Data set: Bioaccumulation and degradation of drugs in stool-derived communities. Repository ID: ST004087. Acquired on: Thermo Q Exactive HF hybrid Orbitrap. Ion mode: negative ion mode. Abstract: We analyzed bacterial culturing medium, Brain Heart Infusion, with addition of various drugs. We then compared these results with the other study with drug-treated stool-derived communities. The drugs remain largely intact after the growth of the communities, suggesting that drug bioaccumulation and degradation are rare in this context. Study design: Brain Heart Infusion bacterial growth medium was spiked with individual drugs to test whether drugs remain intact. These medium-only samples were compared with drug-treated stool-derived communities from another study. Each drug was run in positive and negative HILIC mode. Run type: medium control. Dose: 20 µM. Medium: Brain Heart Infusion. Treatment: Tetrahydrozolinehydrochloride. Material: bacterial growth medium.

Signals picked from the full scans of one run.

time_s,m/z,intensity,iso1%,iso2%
167,517.214,1.4e6,23,-
167,504.148,1.0e6,28,-
167,387.189,1.0e6,-,-
167,318.131,7.6e5,-,-
167,428.215,7.2e5,-,-
167,263.071,4.2e5,-,-
167,407.168,3.9e5,-,-
167,406.183,3.3e5,-,-
167,571.274,2.6e5,-,-
167,327.168,2.1e5,-,-
167,278.088,1.9e5,-,-
167,645.311,1.9e5,-,-
167,343.162,1.6e5,-,-
168,253.131,1.2e6,-,-
168,431.179,6.5e5,25,-
168,188.104,5.9e5,-,-
168,180.981,5.7e5,-,-
168,513.232,4.8e5,-,-
168,549.088,4.2e5,-,-
168,353.183,3.6e5,-,-
168,447.210,3.5e5,-,-
168,216.052,2.8e5,-,-
168,185.006,2.8e5,-,-
168,284.099,2.7e5,-,-
168,446.190,2.4e5,-,-
168,331.178,2.3e5,-,-
168,432.210,2.2e5,-,-
168,264.109,2.2e5,-,-
168,339.087,2.0e5,-,-
168,272.125,1.8e5,-,-
168,381.153,1.8e5,-,-
168,516.232,1.7e5,-,-
168,546.242,1.7e5,-,-
168,373.173,1.5e6,-,-
168,499.253,1.4e6,24,-
168,100.933,1.2e6,-,-
168,392.114,1.2e6,-,-
168,290.136,9.9e5,-,-
168,304.152,8.2e5,-,-
168,429.199,7.6e5,-,-
168,72.008,6.8e5,-,-
168,238.987,4.7e5,-,-
168,287.136,4.4e5,-,-
168,295.094,4.0e5,-,-
168,604.248,3.9e5,-,-
168,180.077,3.0e5,-,-
168,369.043,2.8e5,-,-
168,132.923,2.5e5,-,-
168,211.001,2.4e5,-,-
168,136.087,2.1e5,-,-
168,303.082,2.1e5,-,-
168,261.109,1.6e5,-,-
168,396.189,1.5e5,-,-
168,390.152,1.4e5,-,-
168,273.121,1.3e5,-,-
169,403.149,1.3e6,-,-
169,546.735,7.5e5,60,-
169,246.109,7.4e5,-,-
169,586.285,6.6e5,-,-
169,85.028,3.9e5,-,-
169,95.024,3.1e5,-,-
169,190.280,3.1e5,-,-
169,445.194,3.1e5,-,-
169,325.053,2.6e5,-,-
169,138.984,1.2e6,-,-
169,147.042,1.2e6,-,-
169,201.981,7.0e5,-,-
169,293.099,6.7e5,-,-
169,297.086,6.5e5,-,-
169,389.168,6.4e5,-,-
169,195.992,6.3e5,-,-
169,146.542,5.4e5,-,-
169,145.551,5.2e5,-,-
169,629.309,4.8e5,-,-
169,182.996,4.8e5,-,-
169,88.987,4.6e5,-,-
169,345.050,4.5e5,-,-
169,399.054,4.2e5,-,-
169,279.018,4.2e5,-,-
169,383.115,3.8e5,-,-
169,132.042,3.5e5,-,-
169,405.071,3.2e5,-,-
169,419.131,2.8e5,-,-
169,404.187,2.7e5,-,-
169,335.146,2.6e5,-,-
169,278.125,2.5e5,-,-
169,148.061,2.0e5,-,-
169,364.119,1.9e5,-,-
169,266.089,1.8e5,-,-
169,247.040,1.7e5,-,-
169,231.061,1.6e5,-,-
169,112.963,1.3e5,-,-
169,280.104,1.5e6,-,-
169,288.120,1.4e6,21,-
169,220.082,1.1e6,-,-
169,183.970,8.5e5,-,-
169,374.169,8.3e5,-,-
169,315.081,6.9e5,-,-
169,193.035,6.0e5,-,-
169,393.994,4.2e5,-,-
